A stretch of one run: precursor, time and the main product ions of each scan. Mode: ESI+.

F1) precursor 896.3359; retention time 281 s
(111.111,3%)
(118.087,11%)
(159.045,11%)
(189.054,20%)
(190.062,8%)
(191.070,67%)
(221.080,9%)
(341.752,5%)
(365.103,21%)
(379.117,5%)
(397.128,100%)
(415.138,48%)
(416.063,5%)
(429.153,18%)

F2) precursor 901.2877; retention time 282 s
(197.021,17%)
(198.029,12%)
(199.037,10%)
(217.083,5%)
(229.047,100%)
(231.063,16%)
(245.078,22%)
(373.067,16%)
(377.099,7%)
(391.115,5%)
(405.094,23%)
(409.127,3%)
(419.109,6%)
(423.097,7%)
(437.120,87%)
(451.136,26%)
(455.131,60%)
(469.147,29%)

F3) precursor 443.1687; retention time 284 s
(159.044,11%)
(175.040,4%)
(189.055,3%)
(191.070,26%)
(199.037,6%)
(205.050,4%)
(231.063,23%)
(235.094,100%)
(291.066,4%)
(295.097,3%)
(319.061,5%)
(323.091,3%)
(351.086,4%)
(352.095,4%)
(379.083,4%)
(383.112,3%)
(411.107,20%)
(443.168,78%)

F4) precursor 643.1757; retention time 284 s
(119.096,4%)
(139.962,4%)
(189.054,5%)
(191.069,5%)
(198.030,11%)
(199.037,10%)
(228.039,13%)
(352.280,5%)
(361.104,26%)
(435.104,35%)
(537.150,22%)
(583.156,5%)
(611.151,100%)
(643.178,34%)

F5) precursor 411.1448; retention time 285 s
(129.034,3%)
(189.054,100%)
(191.071,3%)
(206.057,4%)
(259.075,3%)
(263.070,6%)
(277.085,4%)
(287.070,4%)
(291.100,9%)
(295.096,9%)
(303.065,5%)
(307.096,4%)
(319.096,22%)
(336.099,3%)
(347.091,41%)
(351.123,5%)
(379.117,50%)
(411.145,5%)

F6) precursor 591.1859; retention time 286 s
(149.060,76%)
(159.044,16%)
(173.023,7%)
(189.054,28%)
(191.034,8%)
(191.070,36%)
(205.049,100%)
(206.056,5%)
(207.065,34%)
(221.097,6%)
(247.075,5%)
(279.102,4%)
(307.096,5%)
(333.076,5%)
(334.083,21%)
(353.102,10%)
(365.102,8%)
(366.111,15%)

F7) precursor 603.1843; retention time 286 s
(132.057,9%)
(159.044,22%)
(161.060,5%)
(163.076,5%)
(173.024,7%)
(189.055,7%)
(191.034,11%)
(191.070,100%)
(192.078,7%)
(205.049,18%)
(247.075,6%)
(259.076,5%)
(275.070,7%)
(287.071,5%)
(305.081,14%)
(333.075,8%)
(351.088,4%)
(365.104,5%)

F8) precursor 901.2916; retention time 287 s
(191.072,3%)
(197.021,19%)
(198.029,7%)
(199.036,9%)
(202.060,3%)
(229.047,100%)
(231.063,19%)
(373.068,14%)
(377.100,8%)
(391.111,3%)
(405.094,22%)
(419.110,6%)
(423.100,4%)
(437.120,76%)
(451.137,13%)
(455.130,31%)
(469.146,32%)
(601.585,3%)

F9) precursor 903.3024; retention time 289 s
(197.020,18%)
(198.029,9%)
(199.036,26%)
(203.069,5%)
(213.053,4%)
(229.047,100%)
(231.063,71%)
(245.079,3%)
(249.073,32%)
(249.097,2%)
(373.068,10%)
(377.101,4%)
(391.117,5%)
(405.094,19%)
(419.111,5%)
(437.121,60%)
(451.137,22%)
(469.146,48%)

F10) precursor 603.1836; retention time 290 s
(159.044,29%)
(173.023,31%)
(177.054,14%)
(189.055,21%)
(190.063,8%)
(191.035,11%)
(191.070,100%)
(192.078,53%)
(205.049,46%)
(247.075,5%)
(275.071,5%)
(303.067,7%)
(305.081,5%)
(335.092,7%)
(345.076,5%)
(363.085,5%)
(395.111,5%)
(603.186,9%)

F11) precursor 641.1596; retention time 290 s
(191.071,4%)
(201.053,5%)
(228.040,11%)
(229.047,5%)
(347.088,17%)
(365.101,15%)
(373.068,46%)
(379.118,12%)
(387.083,47%)
(405.094,100%)
(408.115,5%)
(412.881,4%)
(423.273,4%)
(433.091,6%)
(581.143,7%)
(609.141,4%)
(613.167,70%)
(641.159,5%)

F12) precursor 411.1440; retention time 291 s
(159.044,5%)
(177.055,6%)
(189.055,15%)
(190.063,6%)
(191.070,16%)
(199.036,25%)
(202.060,8%)
(203.068,30%)
(205.050,8%)
(206.057,12%)
(231.063,69%)
(235.076,5%)
(263.072,5%)
(291.065,8%)
(319.060,5%)
(351.084,14%)
(379.118,10%)
(411.142,100%)

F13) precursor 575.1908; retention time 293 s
(131.050,4%)
(159.044,32%)
(189.054,24%)
(190.062,5%)
(191.070,100%)
(245.060,6%)
(247.076,11%)
(265.086,5%)
(275.071,10%)
(279.103,11%)
(305.082,10%)
(307.097,10%)
(335.091,7%)
(339.122,7%)
(367.117,12%)
(465.132,5%)
(529.183,10%)
(575.185,7%)

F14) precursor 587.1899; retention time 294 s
(140.068,29%)
(159.044,40%)
(161.060,14%)
(177.055,9%)
(189.055,72%)
(191.070,100%)
(203.034,8%)
(207.065,12%)
(221.080,13%)
(231.063,14%)
(291.101,7%)
(317.080,12%)
(319.095,14%)
(321.110,12%)
(347.089,30%)
(379.116,42%)
(477.135,7%)
(587.193,32%)

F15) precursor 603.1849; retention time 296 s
(131.050,8%)
(159.044,39%)
(173.024,15%)
(189.055,43%)
(190.063,7%)
(191.070,100%)
(192.077,23%)
(205.050,27%)
(275.072,12%)
(303.067,17%)
(307.097,7%)
(317.084,8%)
(331.060,11%)
(335.092,10%)
(345.078,10%)
(363.089,13%)
(571.153,7%)
(603.185,27%)

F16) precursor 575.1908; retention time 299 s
(131.049,7%)
(159.044,41%)
(173.023,5%)
(177.054,5%)
(189.055,22%)
(191.070,100%)
(192.078,8%)
(205.050,7%)
(219.081,7%)
(247.075,19%)
(275.070,14%)
(277.085,6%)
(279.102,15%)
(307.095,17%)
(335.092,11%)
(339.122,5%)
(367.118,13%)
(575.191,15%)

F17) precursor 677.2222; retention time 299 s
(149.060,9%)
(177.055,20%)
(191.070,16%)
(197.021,56%)
(199.036,33%)
(203.067,6%)
(213.052,7%)
(229.047,88%)
(231.063,100%)
(349.103,5%)
(373.069,39%)
(387.085,5%)
(405.094,31%)
(419.110,19%)
(437.121,35%)
(613.167,6%)
(617.193,6%)
(645.189,11%)

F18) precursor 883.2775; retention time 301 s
(131.911,3%)
(197.021,17%)
(198.029,11%)
(199.036,8%)
(217.083,5%)
(229.047,100%)
(231.062,15%)
(245.079,9%)
(301.341,3%)
(373.069,12%)
(377.100,4%)
(391.117,7%)
(405.094,13%)
(419.111,11%)
(437.120,61%)
(451.136,32%)
(469.147,54%)
(546.666,4%)

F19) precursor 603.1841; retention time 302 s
(159.044,36%)
(173.023,32%)
(177.055,17%)
(189.055,42%)
(191.070,100%)
(192.078,35%)
(205.049,30%)
(275.071,9%)
(303.065,15%)
(307.100,8%)
(335.093,16%)
(336.096,9%)
(337.101,8%)
(349.109,7%)
(363.086,13%)
(395.113,8%)
(585.185,9%)
(603.184,19%)

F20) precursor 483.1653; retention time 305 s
(191.070,7%)
(198.029,17%)
(199.036,8%)
(213.053,9%)
(217.084,9%)
(229.047,11%)
(231.063,17%)
(244.070,22%)
(245.078,20%)
(267.102,7%)
(275.089,15%)
(359.088,6%)
(387.084,12%)
(391.115,25%)
(419.108,29%)
(423.142,16%)
(451.136,100%)
(483.164,24%)

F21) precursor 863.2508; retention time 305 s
(120.997,4%)
(197.021,24%)
(198.029,10%)
(199.036,7%)
(229.047,100%)
(231.064,17%)
(245.078,11%)
(373.068,13%)
(377.097,4%)
(391.115,6%)
(405.095,20%)
(407.476,4%)
(417.096,10%)
(423.142,10%)
(437.120,64%)
(451.136,26%)
(456.098,4%)
(469.145,42%)

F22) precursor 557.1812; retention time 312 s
(129.034,3%)
(159.045,7%)
(161.060,3%)
(189.054,100%)
(191.071,14%)
(247.076,9%)
(275.071,4%)
(279.103,8%)
(303.067,8%)
(307.097,8%)
(317.082,3%)
(378.109,3%)
(465.131,4%)
(475.119,4%)
(493.126,6%)
(497.158,7%)
(529.185,23%)
(557.178,8%)

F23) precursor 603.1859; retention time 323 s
(119.086,5%)
(131.049,7%)
(159.044,59%)
(173.024,5%)
(189.054,21%)
(191.070,100%)
(192.078,9%)
(205.050,6%)
(303.068,5%)
(317.081,4%)
(363.085,4%)
(404.989,4%)
(603.188,41%)

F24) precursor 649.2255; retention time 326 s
(84.090,2%)
(197.021,25%)
(198.029,9%)
(199.038,6%)
(203.069,3%)
(229.047,100%)
(231.063,16%)
(235.094,23%)
(299.765,3%)
(373.068,14%)
(377.098,3%)
(400.085,2%)
(405.094,21%)
(437.120,40%)

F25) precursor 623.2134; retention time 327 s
(93.070,4%)
(147.045,2%)
(149.060,30%)
(159.044,20%)
(177.055,67%)
(189.055,16%)
(190.062,10%)
(191.070,100%)
(207.066,3%)
(209.081,8%)
(228.039,4%)
(229.048,6%)
(319.096,3%)
(347.088,3%)
(347.392,2%)
(365.101,15%)
(397.128,31%)
(579.161,3%)

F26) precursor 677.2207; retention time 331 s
(191.071,4%)
(197.021,19%)
(198.029,12%)
(199.037,7%)
(213.053,8%)
(217.084,16%)
(229.047,100%)
(231.063,13%)
(245.078,61%)
(373.067,15%)
(377.098,7%)
(391.116,5%)
(395.144,4%)
(405.095,20%)
(419.110,5%)
(437.121,52%)
(451.136,32%)
(469.147,19%)

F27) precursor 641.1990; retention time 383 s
(167.128,4%)
(325.125,4%)
(374.113,6%)
(375.120,55%)
(393.907,4%)
(403.115,100%)
(569.782,4%)
(581.177,12%)
(620.983,4%)
(627.130,4%)

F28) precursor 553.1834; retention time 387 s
(120.122,3%)
(199.037,10%)
(231.063,21%)
(317.114,27%)
(345.109,100%)
(553.184,25%)

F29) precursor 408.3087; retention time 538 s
(81.019,98%)
(94.027,44%)
(108.042,14%)
(122.058,8%)
(136.073,21%)
(150.089,22%)
(164.105,19%)
(178.120,19%)
(183.147,5%)
(192.136,16%)
(206.152,15%)
(216.826,5%)
(220.167,6%)
(221.175,30%)
(236.162,9%)
(248.162,16%)
(250.178,100%)
(266.172,30%)

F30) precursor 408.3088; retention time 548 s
(81.019,93%)
(94.027,37%)
(108.042,10%)
(133.110,6%)
(136.074,11%)
(150.089,29%)
(164.105,20%)
(178.120,21%)
(192.136,20%)
(206.152,16%)
(221.176,27%)
(248.163,11%)
(250.177,100%)
(266.173,34%)
(344.370,6%)

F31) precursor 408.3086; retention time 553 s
(80.014,3%)
(81.019,85%)
(94.027,35%)
(108.042,11%)
(122.058,9%)
(136.074,14%)
(150.089,14%)
(164.105,17%)
(178.120,17%)
(192.136,17%)
(206.151,13%)
(220.167,4%)
(221.174,25%)
(236.162,6%)
(248.161,8%)
(250.178,100%)
(266.172,18%)
(353.060,3%)

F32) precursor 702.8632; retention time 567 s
(90.977,48%)
(99.928,2%)
(135.944,2%)
(158.964,59%)
(226.951,100%)
(294.940,5%)
(362.925,14%)
(430.917,3%)
(626.299,2%)

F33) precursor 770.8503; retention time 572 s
(90.977,49%)
(94.017,2%)
(141.065,3%)
(143.070,3%)
(146.142,3%)
(158.964,61%)
(226.951,100%)
(285.946,3%)
(324.752,3%)
(362.925,18%)
(430.914,6%)

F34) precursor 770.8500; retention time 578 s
(90.977,47%)
(158.964,59%)
(226.951,100%)
(294.939,3%)
(362.926,15%)
(430.912,6%)

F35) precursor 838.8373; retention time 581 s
(90.977,43%)
(158.964,57%)
(226.951,100%)
(294.939,4%)
(362.925,18%)
(430.914,10%)

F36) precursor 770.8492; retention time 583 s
(90.977,49%)
(158.964,63%)
(226.951,100%)
(294.939,3%)
(362.926,15%)
(430.913,5%)

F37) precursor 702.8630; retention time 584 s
(90.977,43%)
(158.964,59%)
(226.951,100%)
(294.939,3%)
(362.926,17%)
(430.912,3%)

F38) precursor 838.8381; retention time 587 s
(90.977,38%)
(158.964,57%)
(226.951,100%)
(294.939,3%)
(362.927,21%)
(430.914,11%)

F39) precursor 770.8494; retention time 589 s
(90.977,44%)
(158.964,60%)
(226.951,100%)
(294.941,3%)
(362.926,14%)
(430.914,5%)

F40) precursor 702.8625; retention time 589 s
(90.977,46%)
(158.964,64%)
(226.951,100%)
(294.939,4%)
(362.926,14%)
(430.913,4%)

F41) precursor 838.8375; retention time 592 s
(90.977,38%)
(158.964,64%)
(226.951,100%)
(294.938,3%)
(362.926,18%)
(430.914,13%)

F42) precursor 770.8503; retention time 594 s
(90.977,46%)
(158.964,53%)
(226.951,100%)
(294.940,3%)
(362.926,16%)
(430.913,4%)

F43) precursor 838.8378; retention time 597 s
(90.977,43%)
(158.964,59%)
(226.951,100%)
(294.939,3%)
(362.926,20%)
(430.912,11%)

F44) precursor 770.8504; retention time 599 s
(90.977,48%)
(158.964,60%)
(226.951,100%)
(294.939,3%)
(362.926,17%)
(430.912,6%)

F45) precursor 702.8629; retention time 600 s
(90.977,46%)
(158.964,59%)
(226.951,100%)
(294.940,3%)
(362.926,17%)
(430.913,2%)

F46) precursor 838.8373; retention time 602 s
(90.977,39%)
(158.964,55%)
(226.951,100%)
(294.939,5%)
(362.926,20%)
(430.914,14%)

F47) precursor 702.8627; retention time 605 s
(90.977,50%)
(158.964,60%)
(226.951,100%)
(294.939,2%)
(362.926,15%)
(430.913,3%)

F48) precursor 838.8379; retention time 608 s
(90.977,43%)
(158.964,62%)
(226.951,100%)
(294.938,3%)
(362.926,17%)
(430.912,11%)

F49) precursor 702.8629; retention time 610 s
(90.977,50%)
(158.964,60%)
(226.951,100%)
(294.938,5%)
(362.926,16%)
(430.913,3%)

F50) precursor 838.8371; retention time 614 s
(90.977,40%)
(158.964,56%)
(226.951,100%)
(294.940,3%)
(362.926,19%)
(430.912,12%)

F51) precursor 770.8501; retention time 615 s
(90.977,42%)
(158.964,56%)
(226.951,100%)
(362.926,15%)
(430.912,6%)

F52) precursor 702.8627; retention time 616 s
(90.977,47%)
(158.964,58%)
(226.951,100%)
(294.939,3%)
(362.926,14%)
(430.914,3%)

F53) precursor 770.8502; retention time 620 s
(90.977,46%)
(158.964,58%)
(226.951,100%)
(294.939,2%)
(362.926,16%)
(430.914,5%)

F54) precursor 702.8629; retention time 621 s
(90.977,45%)
(158.964,59%)
(226.951,100%)
(294.940,4%)
(362.926,13%)
(430.912,3%)

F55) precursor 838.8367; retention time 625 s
(90.977,40%)
(158.964,50%)
(226.951,100%)
(294.941,3%)
(362.926,19%)
(430.914,12%)

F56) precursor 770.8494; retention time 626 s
(90.977,46%)
(158.964,60%)
(226.951,100%)
(294.938,3%)
(362.926,16%)
(430.913,8%)

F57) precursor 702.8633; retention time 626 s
(90.977,46%)
(158.964,64%)
(226.951,100%)
(294.939,5%)
(362.926,13%)
(430.913,4%)

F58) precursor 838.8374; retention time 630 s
(90.977,38%)
(158.964,53%)
(226.951,100%)
(294.939,3%)
(362.925,19%)
(430.915,12%)

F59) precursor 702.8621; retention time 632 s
(90.977,44%)
(158.964,59%)
(226.951,100%)
(294.939,4%)
(362.926,15%)
(430.914,4%)

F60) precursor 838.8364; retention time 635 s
(90.977,36%)
(158.964,52%)
(226.951,100%)
(294.940,4%)
(362.926,17%)
(430.914,10%)

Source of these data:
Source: Stachytarpheta cayennensis
Mass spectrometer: Q Exactive
Preparation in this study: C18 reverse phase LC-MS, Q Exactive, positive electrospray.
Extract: methanol-water (4:1)
Material: plant
Method: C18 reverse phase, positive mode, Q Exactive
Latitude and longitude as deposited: 21.63 N, 158.04 W
Data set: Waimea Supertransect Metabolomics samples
